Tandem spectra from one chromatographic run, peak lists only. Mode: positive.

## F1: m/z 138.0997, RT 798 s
#mass/charge	rel. int.
80.946	0.12
83.061	0.06
97.072	0.13
121.071	0.08
138.102	1.00

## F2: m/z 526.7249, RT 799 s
#mass/charge	rel. int.
90.975	0.06
167.146	0.06
174.014	0.09
181.122	0.07
184.883	0.06
190.874	0.06
190.902	1.00
191.901	0.08
192.898	0.10
208.910	0.09
226.968	0.07
237.101	0.07
252.169	0.09
254.140	0.10
268.824	0.13
342.754	0.08
357.153	0.09
361.819	0.06
404.768	0.06
485.722	0.06
523.892	0.06
524.879	0.08

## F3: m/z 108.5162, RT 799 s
#mass/charge	rel. int.
98.390	1.00
108.515	0.62

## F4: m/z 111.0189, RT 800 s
#mass/charge	rel. int.
84.995	0.03
86.062	0.02
88.003	0.16
89.008	0.04
93.002	0.03
97.009	1.00
97.991	0.04
100.010	0.10
101.009	0.12
102.879	0.03
103.943	0.02
106.012	0.29
107.011	0.05
109.016	0.14
111.021	0.16

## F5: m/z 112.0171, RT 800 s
#mass/charge	rel. int.
79.000	0.20
88.005	0.42
89.003	0.15
97.008	1.00
98.007	0.90
99.004	0.07
100.010	0.15
101.012	0.09
102.066	0.03
106.013	0.40
107.012	0.22
108.010	0.11
109.018	0.18
110.016	0.32
112.014	0.08

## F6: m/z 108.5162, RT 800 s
#mass/charge	rel. int.
99.508	1.00
108.518	0.71

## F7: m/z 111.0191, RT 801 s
#mass/charge	rel. int.
78.033	0.08
79.001	0.06
88.003	0.27
88.999	0.10
92.859	0.04
97.010	0.76
97.074	0.04
98.005	0.70
100.013	0.18
101.011	0.18
103.089	0.08
106.013	1.00
106.881	0.05
106.993	0.04
107.012	0.24
109.017	0.50
111.016	0.16

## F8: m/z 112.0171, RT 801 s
#mass/charge	rel. int.
78.999	0.06
79.996	0.11
88.004	0.35
88.999	0.12
89.075	0.08
89.991	0.06
93.000	0.05
97.008	1.00
97.979	0.07
98.008	0.27
99.006	0.05
100.008	0.22
101.009	0.05
101.936	0.05
106.013	0.60
107.010	0.10
107.866	0.03
109.021	0.20
110.015	0.21
112.020	0.06

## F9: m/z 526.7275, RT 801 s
#mass/charge	rel. int.
80.947	0.10
82.944	0.06
107.969	0.07
140.974	0.08
184.887	0.06
188.904	0.06
190.899	1.00
192.895	0.11
208.912	0.25
262.993	0.05
318.778	0.06
341.823	0.06
361.227	0.05
384.706	0.09
430.727	0.05
436.905	0.06
444.947	0.06
460.725	0.07
469.114	0.05
486.677	0.05
487.699	0.06
523.378	0.06

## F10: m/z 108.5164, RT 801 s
#mass/charge	rel. int.
89.004	1.00

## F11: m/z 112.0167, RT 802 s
#mass/charge	rel. int.
88.003	0.43
89.000	0.05
89.022	0.07
95.045	0.05
95.949	0.06
97.008	1.00
97.917	0.05
98.006	0.58
98.089	0.04
100.012	0.10
101.009	0.08
102.007	0.08
106.014	0.76
107.010	0.25
107.851	0.05
109.018	0.29
110.015	0.05
110.039	0.09
110.060	0.05
112.020	0.08

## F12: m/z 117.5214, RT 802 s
#mass/charge	rel. int.
76.932	0.50
85.039	0.50
94.942	1.00
115.961	0.58

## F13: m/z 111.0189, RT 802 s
#mass/charge	rel. int.
78.997	0.08
83.996	0.05
84.946	0.06
88.003	0.57
97.008	1.00
97.992	0.07
98.007	0.45
100.010	0.14
101.066	0.05
102.957	0.06
104.956	0.05
106.014	0.31
107.014	0.14
107.891	0.03
109.019	0.26
111.018	0.06

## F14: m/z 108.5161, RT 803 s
#mass/charge	rel. int.
97.007	1.00
108.514	0.94

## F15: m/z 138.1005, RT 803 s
#mass/charge	rel. int.
80.948	0.10
116.975	0.11
121.049	0.17
122.086	0.13
138.102	1.00

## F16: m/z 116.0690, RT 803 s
#mass/charge	rel. int.
110.949	0.15
116.070	1.00

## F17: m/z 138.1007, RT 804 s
#mass/charge	rel. int.
96.897	0.11
97.038	0.06
110.071	0.08
111.073	0.07
115.961	0.08
116.969	0.13
122.070	0.11
138.102	1.00

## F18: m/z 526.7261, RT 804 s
#mass/charge	rel. int.
90.971	0.07
141.067	0.08
162.903	0.07
187.053	0.11
188.915	0.09
190.133	0.06
190.901	1.00
208.912	0.13
215.011	0.08
226.931	0.10
284.814	0.12
294.937	0.09
302.092	0.07
315.002	0.13
338.900	0.08
356.990	0.08
414.698	0.07
469.315	0.09
478.743	0.07
480.742	0.07
500.995	0.07
523.608	0.08

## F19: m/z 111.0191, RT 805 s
#mass/charge	rel. int.
83.995	0.06
86.939	0.04
88.003	0.44
88.063	0.08
97.008	1.00
98.006	0.14
99.005	0.07
99.021	0.08
106.014	0.59
107.010	0.15
109.018	0.52
111.022	0.07

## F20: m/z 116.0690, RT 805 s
#mass/charge	rel. int.
74.936	0.09
91.962	0.06
92.947	0.09
98.961	0.09
116.068	1.00

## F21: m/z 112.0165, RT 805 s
#mass/charge	rel. int.
78.998	0.05
79.995	0.07
80.998	0.07
88.003	0.15
89.000	0.16
97.009	0.82
98.007	0.21
98.962	0.07
100.013	0.17
100.941	0.04
101.014	0.11
102.956	0.03
106.014	1.00
107.011	0.30
109.020	0.17
110.014	0.05
110.098	0.03

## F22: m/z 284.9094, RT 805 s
#mass/charge	rel. int.
115.962	0.20
116.948	0.12
116.974	0.22
121.102	0.17
149.047	0.13
199.057	0.14
211.878	0.12
216.921	0.15
220.862	0.14
228.896	0.19
233.910	0.20
238.880	0.12
242.290	0.17
243.129	0.11
243.883	0.27
245.891	0.11
246.903	0.12
251.909	0.42
256.859	0.18
261.894	1.00
279.906	0.80
283.281	0.20

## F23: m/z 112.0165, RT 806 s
#mass/charge	rel. int.
78.998	0.11
83.062	0.06
88.003	0.34
89.002	0.04
95.060	0.04
97.008	1.00
98.006	0.28
98.108	0.05
99.006	0.05
100.012	0.14
103.938	0.05
106.014	0.79
107.013	0.15
109.018	0.16
110.017	0.12

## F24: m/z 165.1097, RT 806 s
#mass/charge	rel. int.
80.946	0.08
96.041	0.08
115.959	0.09
119.974	0.05
124.086	0.51
125.089	0.25
140.976	0.06
147.054	0.10
165.107	1.00

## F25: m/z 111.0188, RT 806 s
#mass/charge	rel. int.
87.002	0.06
88.002	0.23
89.001	0.17
94.949	0.03
97.008	1.00
98.007	0.22
100.138	0.06
106.013	0.33
107.014	0.12
108.949	0.03
109.018	0.16
111.020	0.04

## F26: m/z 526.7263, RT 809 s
#mass/charge	rel. int.
80.944	0.30
82.945	0.07
90.978	0.09
96.984	0.07
139.043	0.08
180.997	0.13
190.899	1.00
191.899	0.07
208.914	0.12
209.907	0.08
218.934	0.08
226.955	0.07
257.152	0.07
258.894	0.07
260.102	0.07
343.132	0.07
366.772	0.08
383.780	0.09
388.313	0.09
390.984	0.18
481.828	0.09
523.594	0.10

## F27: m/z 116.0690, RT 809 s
#mass/charge	rel. int.
106.948	0.15
116.069	1.00

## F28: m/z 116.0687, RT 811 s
#mass/charge	rel. int.
92.948	0.09
116.070	1.00

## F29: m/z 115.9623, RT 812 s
#mass/charge	rel. int.
94.963	0.10
104.949	0.06
115.961	1.00

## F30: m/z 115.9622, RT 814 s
#mass/charge	rel. int.
75.950	0.07
115.963	1.00

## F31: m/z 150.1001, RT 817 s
#mass/charge	rel. int.
80.944	0.28
108.055	0.10
123.090	0.20
124.073	0.15
131.001	0.13
134.077	0.15
135.087	0.16
150.100	1.00

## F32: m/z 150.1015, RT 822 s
#mass/charge	rel. int.
80.943	1.00
82.944	0.51
108.053	0.65
123.088	0.51
124.071	0.43
124.084	0.49
132.084	0.46
133.075	0.68

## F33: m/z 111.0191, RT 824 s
#mass/charge	rel. int.
83.063	0.07
88.003	0.22
88.987	0.08
89.000	0.06
97.008	1.00
98.004	0.07
98.037	0.08
100.007	0.11
101.006	0.03
104.952	0.08
106.013	0.46
107.011	0.17
111.021	0.12

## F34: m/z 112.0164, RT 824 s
#mass/charge	rel. int.
78.994	0.07
82.936	0.08
88.004	0.55
97.009	1.00
98.001	0.09
100.014	0.37
101.011	0.10
101.949	0.08
106.013	0.76
106.050	0.04
107.009	0.23
109.014	0.23
110.015	0.09

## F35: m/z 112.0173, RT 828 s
#mass/charge	rel. int.
88.003	0.73
89.002	0.12
97.008	1.00
98.008	0.23
100.011	0.06
105.971	0.08
106.014	0.26
108.911	0.06
109.019	0.24
110.017	0.08

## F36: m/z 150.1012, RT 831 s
#mass/charge	rel. int.
80.946	0.35
82.941	0.08
83.060	0.14
90.977	0.11
108.055	0.19
116.968	0.06
122.086	0.17
123.085	0.12
124.085	0.09
133.074	0.05
147.077	0.08
150.103	1.00

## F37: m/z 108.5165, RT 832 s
#mass/charge	rel. int.
96.008	0.78
106.015	1.00

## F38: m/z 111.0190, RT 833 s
#mass/charge	rel. int.
83.994	0.08
86.058	0.06
88.002	0.29
88.998	0.10
97.009	1.00
98.006	0.07
100.013	0.17
101.947	0.03
106.013	0.53
107.009	0.08
109.021	0.09

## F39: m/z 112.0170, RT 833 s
#mass/charge	rel. int.
86.056	0.07
88.003	0.52
89.000	0.24
94.067	0.08
97.009	1.00
98.006	0.17
98.860	0.10
100.870	0.03
101.012	0.07
105.998	0.08
106.014	0.50
107.010	0.07
108.009	0.18
109.014	0.26
110.014	0.15

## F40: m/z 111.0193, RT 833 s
#mass/charge	rel. int.
88.002	0.43
89.000	0.13
89.035	0.08
89.053	0.14
97.010	1.00
98.009	0.44
100.014	0.12
101.009	0.12
105.935	0.07
106.013	0.63
107.013	0.25
109.020	0.13

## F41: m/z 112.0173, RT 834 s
#mass/charge	rel. int.
88.002	0.60
94.902	0.06
95.060	0.15
97.009	0.90
98.006	0.29
100.014	0.09
100.984	0.09
101.012	0.15
106.013	1.00
107.010	0.24
108.006	0.11
112.018	0.12

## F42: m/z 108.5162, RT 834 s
#mass/charge	rel. int.
83.996	1.00
92.047	0.76
98.009	0.61
98.949	0.47

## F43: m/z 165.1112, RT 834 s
#mass/charge	rel. int.
83.060	0.12
119.972	0.13
124.086	0.63
129.963	0.10
133.971	0.12
134.961	0.12
138.052	0.10
139.096	0.10
146.095	0.10
147.080	0.13
148.088	0.23
149.070	0.10
149.106	0.09
165.111	1.00

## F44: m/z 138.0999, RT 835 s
#mass/charge	rel. int.
80.942	0.06
91.051	0.11
116.971	0.20
120.017	0.04
121.074	0.08
138.102	1.00

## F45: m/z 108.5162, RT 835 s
#mass/charge	rel. int.
98.510	1.00
99.506	0.59
108.514	0.74

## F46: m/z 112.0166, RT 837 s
#mass/charge	rel. int.
76.940	0.15
88.004	0.69
89.002	0.16
89.998	0.08
94.030	0.09
97.009	1.00
99.006	0.09
99.993	0.08
106.014	0.72
106.984	0.10
107.008	0.19
109.021	0.23
110.008	0.04

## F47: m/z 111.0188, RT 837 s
#mass/charge	rel. int.
76.938	0.08
88.002	0.21
88.999	0.11
97.008	1.00
98.002	0.21
99.019	0.19
100.012	0.25
106.013	0.72
107.003	0.20
109.018	0.51
111.019	0.28

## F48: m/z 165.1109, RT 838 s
#mass/charge	rel. int.
82.065	0.08
83.059	0.21
119.971	0.15
123.086	0.05
124.085	0.85
137.989	0.05
141.084	0.06
147.096	0.10
148.072	0.13
149.067	0.06
150.087	0.05
165.110	1.00

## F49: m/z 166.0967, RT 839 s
#mass/charge	rel. int.
80.948	0.25
82.937	0.06
83.058	0.06
107.061	0.09
121.956	0.05
124.085	0.36
125.067	0.12
149.091	0.05
166.100	1.00

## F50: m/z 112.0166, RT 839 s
#mass/charge	rel. int.
78.997	0.08
88.003	0.57
89.000	0.14
97.008	1.00
97.076	0.04
98.007	0.19
100.013	0.08
106.013	0.85
107.010	0.05
107.028	0.06
108.011	0.08
109.017	0.15
110.013	0.10

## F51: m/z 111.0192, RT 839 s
#mass/charge	rel. int.
78.997	0.08
88.005	0.51
97.008	1.00
98.006	0.30
100.014	0.12
102.957	0.09
106.015	0.17
111.019	0.08

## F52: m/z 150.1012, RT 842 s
#mass/charge	rel. int.
80.946	0.07
82.943	0.06
89.056	0.05
107.965	0.04
108.077	0.14
110.080	0.22
150.098	1.00

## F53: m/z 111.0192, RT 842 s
#mass/charge	rel. int.
78.996	0.22
82.062	0.07
83.049	0.09
88.003	0.08
89.001	0.17
93.043	0.14
94.924	0.10
97.009	1.00
98.006	0.36
100.010	0.09
106.013	0.55
107.011	0.18
107.060	0.06
109.016	0.06
111.018	0.19

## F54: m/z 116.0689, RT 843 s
#mass/charge	rel. int.
74.937	0.14
76.931	0.07
87.055	0.09
92.951	0.08
116.068	1.00

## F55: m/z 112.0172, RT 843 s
#mass/charge	rel. int.
78.998	0.09
84.079	0.07
88.004	0.16
89.000	0.20
97.009	1.00
98.005	0.21
99.852	0.03
100.015	0.14
100.948	0.06
106.013	0.58
107.009	0.08
109.020	0.15

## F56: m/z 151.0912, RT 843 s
#mass/charge	rel. int.
82.942	0.17
110.082	0.23
133.069	0.19
134.069	0.16
135.051	0.20
151.092	1.00

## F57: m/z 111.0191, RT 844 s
#mass/charge	rel. int.
78.998	0.11
88.005	0.93
93.042	0.18
97.008	0.88
98.006	0.73
99.951	0.12
100.003	0.13
101.011	0.14
106.014	1.00
107.013	0.49
109.019	0.47

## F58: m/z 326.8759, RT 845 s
#mass/charge	rel. int.
90.976	0.76
108.986	0.06
118.970	0.06
158.961	1.00
190.905	0.08
192.071	0.06
208.907	0.07
217.046	0.08
238.881	0.06
251.913	0.09
252.911	0.08
259.137	0.06
261.894	0.10
269.000	0.07
279.907	0.21
280.843	0.07
281.877	0.06
285.091	0.06
285.111	0.06
297.118	0.08
302.918	0.08
303.046	0.06

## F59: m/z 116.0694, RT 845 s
#mass/charge	rel. int.
74.935	0.18
116.069	1.00

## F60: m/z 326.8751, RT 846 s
#mass/charge	rel. int.
90.976	0.61
116.973	0.07
138.051	0.09
158.961	1.00
159.964	0.08
203.027	0.15
206.163	0.06
214.878	0.08
217.905	0.07
228.875	0.07
233.831	0.06
248.897	0.09
257.891	0.06
261.891	0.28
263.890	0.26
279.900	0.20
280.903	0.14
281.899	0.10
284.923	0.09
285.908	0.09
325.100	0.07
325.138	0.07

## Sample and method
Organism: Citrus sinensis
Mass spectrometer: maXis 4G
Preparation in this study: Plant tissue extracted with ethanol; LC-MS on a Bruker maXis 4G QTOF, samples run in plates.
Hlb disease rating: 3
Strain: Temple
Material: Leaf
Genotype: rootstock: Cleopatra Mandarin
Data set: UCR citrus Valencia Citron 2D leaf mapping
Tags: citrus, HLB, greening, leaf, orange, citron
